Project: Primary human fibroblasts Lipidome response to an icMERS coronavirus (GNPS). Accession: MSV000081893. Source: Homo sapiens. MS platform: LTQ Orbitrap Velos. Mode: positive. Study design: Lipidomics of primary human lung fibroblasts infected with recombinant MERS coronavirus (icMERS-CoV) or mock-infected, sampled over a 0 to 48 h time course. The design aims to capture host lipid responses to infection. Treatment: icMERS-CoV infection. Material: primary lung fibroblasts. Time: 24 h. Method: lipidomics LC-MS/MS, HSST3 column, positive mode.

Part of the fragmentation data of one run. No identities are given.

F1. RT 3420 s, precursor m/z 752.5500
361.2839 94
362.2845 164
364.2962 687
365.2866 999
366.3035 523
387.3054 269
388.3020 491
389.3156 353
390.3517 430
391.2935 539
392.2987 422
611.6776 154
693.5526 80
734.6503 814

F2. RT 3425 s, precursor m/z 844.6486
184.1373 124
262.2064 42
589.6898 68
603.6201 40
657.7874 56
658.7990 76
659.7781 428
703.7010 999
784.7611 195
785.7217 424
786.7738 247
826.9121 175

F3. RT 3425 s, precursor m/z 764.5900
184.0730 999
185.0766 405
186.0772 424
187.0807 101

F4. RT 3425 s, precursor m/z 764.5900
184.0013 999
185.0118 523
186.0103 448
186.9890 105
623.6798 47
721.6068 40

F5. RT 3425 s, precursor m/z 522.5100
184.0731 51
252.2681 76
253.2713 120
254.2747 46
264.2681 536
265.2715 999
266.2746 532
282.2787 113
283.2817 231
284.2848 121
504.5035 52
522.5137 145

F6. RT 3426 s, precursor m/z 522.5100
264.3186 344
265.2976 632
266.3091 313
282.3046 47
283.3134 71
503.6696 176
504.6152 999

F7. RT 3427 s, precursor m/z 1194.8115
563.4180 156
564.3055 139
619.3912 178
620.3831 206
675.4578 312
676.5632 369
729.3069 599
730.3549 644
731.5656 440
732.5566 586
784.1501 83
785.3999 700
786.4324 999
787.5873 158
788.6898 140
840.4015 86
841.4863 856
842.4974 991
843.5997 90
844.6714 141
896.9495 118
897.8738 469
898.6506 463
899.8472 95
900.7712 163
953.8926 114
954.6840 178

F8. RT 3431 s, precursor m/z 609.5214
221.1563 43
269.2524 54
279.2611 354
281.2008 53
305.2710 128
355.0866 999
371.1321 48
517.6218 70
553.4824 107
577.1944 51
590.7917 280
591.7084 368
592.6138 79
593.3417 48

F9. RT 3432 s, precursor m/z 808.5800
146.9814 204
184.0729 999
603.5334 92
625.5154 248
749.5071 131
808.5817 94

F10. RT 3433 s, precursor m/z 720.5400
184.0793 614
185.1564 79
577.6392 109
578.6920 211
579.6421 999

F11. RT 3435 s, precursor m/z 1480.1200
378.3195 65
390.3883 43
577.6802 93
692.7436 70
713.5627 46
717.9204 129
718.7612 683
719.7550 772
720.6271 540
730.6564 85
732.8088 136
734.7853 277
746.6696 223
747.3142 44
748.6287 45
750.7141 82
760.7642 933
761.7100 999
762.7866 580
774.8071 151
775.7827 66
902.8202 46
944.2405 50
1351.2476 44

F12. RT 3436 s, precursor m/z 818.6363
184.0128 978
184.8759 47
255.2217 104
309.2984 210
506.4570 50
552.4880 63
633.6346 315
677.6573 999
759.6847 326
760.7384 721
800.6781 80

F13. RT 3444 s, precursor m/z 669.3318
277.2936 95
295.2985 768
340.0309 244
650.8684 146
652.2857 999

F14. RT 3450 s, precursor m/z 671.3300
295.3301 531
296.3445 254
297.3212 281
340.0926 86
341.1047 43
342.0427 185
652.7877 74
653.6818 333
654.4144 999

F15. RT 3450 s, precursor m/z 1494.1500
732.6945 124
733.7195 161
734.7013 842
748.6895 142
760.6647 999
761.6725 131
774.7087 152
776.6753 56
787.8047 41
917.8882 46
943.7445 75
1435.2638 62

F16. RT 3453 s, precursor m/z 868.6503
246.0636 70
479.4893 69
482.5181 138
504.4825 97
612.6362 52
613.7279 218
683.7719 999
727.7732 121
736.7078 57
737.7728 114
808.6691 76
809.6252 65
810.7413 398
819.8419 45
850.9231 275
851.7928 77

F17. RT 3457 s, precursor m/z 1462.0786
577.6193 633
603.6404 999
718.5974 459
744.6234 652

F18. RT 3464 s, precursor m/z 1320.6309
309.3036 226
367.2823 289
409.4732 176
475.0807 189
559.3427 284
611.3736 193
632.0028 368
695.4983 199
696.7252 222
738.7269 180
769.7040 631
786.7129 443
787.8010 618
810.8345 999
811.8950 448
924.0225 425
945.6492 144
947.3190 315
955.5077 708
956.2275 359
987.4708 153
1014.0839 206
1017.0659 310
1030.1224 184
1054.7927 173
1078.5543 274
1116.9429 557
1117.9501 566
1135.1635 200
1154.0137 362
1156.4148 394
1283.5203 493
1285.1110 730
1289.1321 475
1302.0856 730
1302.9969 307

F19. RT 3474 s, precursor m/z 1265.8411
401.3510 241
464.7993 231
480.5114 484
506.4540 150
517.7534 160
526.5623 297
529.4449 289
555.7715 603
569.5499 205
612.4759 152
616.8566 317
620.2925 126
632.7404 125
633.8110 721
675.7847 444
770.8855 230
787.7864 209
796.2023 214
796.8889 121
812.8065 611
826.2334 263
944.0165 217
957.3105 202
958.9033 125
959.7548 186
994.6252 389
1004.9663 382
1012.7965 174
1065.3066 116
1106.2061 407
1154.2319 214
1206.0983 368
1209.9877 192
1234.2194 584
1246.8940 138
1248.3397 999

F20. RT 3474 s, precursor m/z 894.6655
506.5265 56
591.6877 92
605.7264 103
637.7230 59
638.6631 141
639.6586 348
708.6898 40
709.7363 413
711.6731 59
749.7157 63
753.8188 129
761.7722 50
762.8141 408
763.7352 999
773.6229 82
818.9954 41
834.6864 48
835.9209 75
836.8160 345
862.7773 95
876.1268 65
876.8434 254
877.7773 85

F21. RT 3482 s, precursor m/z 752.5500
184.1226 41
359.3774 103
360.2990 162
361.3215 117
363.3433 177
364.3087 136
365.3522 159
366.3630 80
388.3522 62
389.3470 67
390.3255 613
391.3411 86
392.3309 401
393.3404 566
394.3324 306
414.3575 52
611.6342 999
733.7665 44
734.6870 503

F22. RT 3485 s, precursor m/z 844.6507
184.0724 99
283.2825 79
307.3561 43
502.5914 48
589.6727 116
658.8060 66
659.7236 939
703.6945 340
704.6666 44
746.7428 47
784.6805 68
785.7600 141
786.7661 999
809.9023 47
826.7990 100
827.8602 59

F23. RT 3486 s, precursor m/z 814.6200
184.0501 999
185.0091 271
186.0177 128
629.7814 78
673.5925 49
755.6798 116
771.6484 83

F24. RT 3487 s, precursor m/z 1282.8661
283.2619 217
325.3557 329
646.4478 388
655.3409 604
663.7025 274
678.4077 274
700.3933 434
707.7406 322
718.9711 437
731.5829 195
742.8643 590
760.8087 374
786.9305 562
787.7247 260
893.7269 221
929.4901 333
991.0410 539
992.2162 999
1000.0027 847
1010.1711 202
1015.9014 188
1018.9174 266
1027.0498 475
1032.8123 273
1099.8306 396
1108.8225 377
1188.1538 341
1220.9806 356
1225.0905 280
1231.1633 393
1237.4940 197
1244.1038 661
1247.1648 252
1251.3311 799
1253.2325 295
1265.1381 992

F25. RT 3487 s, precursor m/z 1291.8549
602.7833 110
639.2062 41
665.5673 45
687.4467 60
998.2686 235
999.0455 386
1000.0298 772
1000.9347 999
1088.8430 93
1214.8307 57
1232.2789 41
1237.8390 52
1248.0674 65
1273.9810 217

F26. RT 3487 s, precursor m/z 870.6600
95.0854 63
184.0726 750
246.0877 90
307.2621 686
309.2776 999

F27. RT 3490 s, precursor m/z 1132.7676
368.6752 459
441.4572 296
456.2094 366
494.5360 307
498.3953 385
522.6326 446
526.4240 434
548.0659 317
551.4972 321
595.6853 529
604.5323 483
623.6312 318
628.9617 335
660.7595 292
674.8624 409
699.5582 429
738.5284 288
745.8055 400
772.0186 288
833.8829 333
840.6307 423
842.7699 334
892.5625 597
899.8247 445
906.8419 331
916.1155 374
964.4838 507
1002.8977 305
1007.1068 352
1045.2876 342
1073.0962 458
1097.0625 375
1101.1976 340
1105.3722 622
1114.8895 999
1115.9667 852

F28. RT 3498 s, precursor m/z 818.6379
184.0424 453
550.4258 55
633.6970 999
677.6732 341
759.5752 254
760.7168 100
775.7280 146
800.8790 55

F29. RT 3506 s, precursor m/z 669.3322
277.3374 70
295.2773 732
340.0409 217
613.5605 52
650.8910 229
652.2672 999

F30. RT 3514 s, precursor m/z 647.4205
479.2325 96
535.2939 523
591.3577 999
647.4203 900

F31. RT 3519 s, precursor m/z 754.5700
120.9659 307
146.9814 96
164.0079 999
184.0731 157
389.3045 83
390.3075 195
391.3109 118
571.4665 77
591.5332 584
613.5150 787
695.5057 50
711.4918 486

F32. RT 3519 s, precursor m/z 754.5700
364.2731 769
365.2951 999
366.2729 456
389.3333 229
390.3203 429
391.3440 325
613.6138 467
695.5822 225
711.5782 665
735.6763 93
736.6624 470

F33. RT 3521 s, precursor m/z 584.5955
450.6544 48
510.6634 153
524.7020 138
538.7103 102
548.7132 44
565.7405 42
566.7448 999
567.6567 45

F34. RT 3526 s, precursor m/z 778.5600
184.0221 142
185.0779 56
186.0678 50
385.3073 176
386.3030 350
387.3237 225
389.3442 158
390.3160 444
392.3245 693
393.3140 999
394.3295 500
637.6566 54
759.7682 86
760.6567 595

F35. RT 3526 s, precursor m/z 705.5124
184.0727 999
185.0764 85
314.2752 45
315.2790 41
339.2888 152
340.2918 369
341.2946 343
342.2974 166
365.2632 62
366.2653 50

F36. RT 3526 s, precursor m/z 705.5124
184.0860 210
339.3519 144
340.3553 270
341.3713 190
342.3894 57
364.3240 593
365.3259 999
366.3369 721
367.3349 203
390.4648 76
391.3458 161
392.3576 121
393.3581 47
563.6352 102
564.6689 171
647.6821 40
686.7101 342
687.7247 262

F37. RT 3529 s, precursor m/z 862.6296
184.0224 999
605.8186 45
606.7113 68
607.6779 173
745.7201 150
802.7466 79
803.6963 94

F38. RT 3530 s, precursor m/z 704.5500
184.0726 999
185.0764 44
267.2863 49
313.2722 41
314.2765 42
339.2881 260
340.2916 417
341.2946 278
365.2637 52

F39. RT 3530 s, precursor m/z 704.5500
184.0088 63
339.2946 167
340.3110 275
341.3166 154
364.3001 715
365.2933 999
366.2713 571
390.2869 82
391.2984 124
392.2886 93
563.6093 131
685.6621 80
686.6724 343

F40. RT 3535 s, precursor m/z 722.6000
184.0251 999
185.0190 230
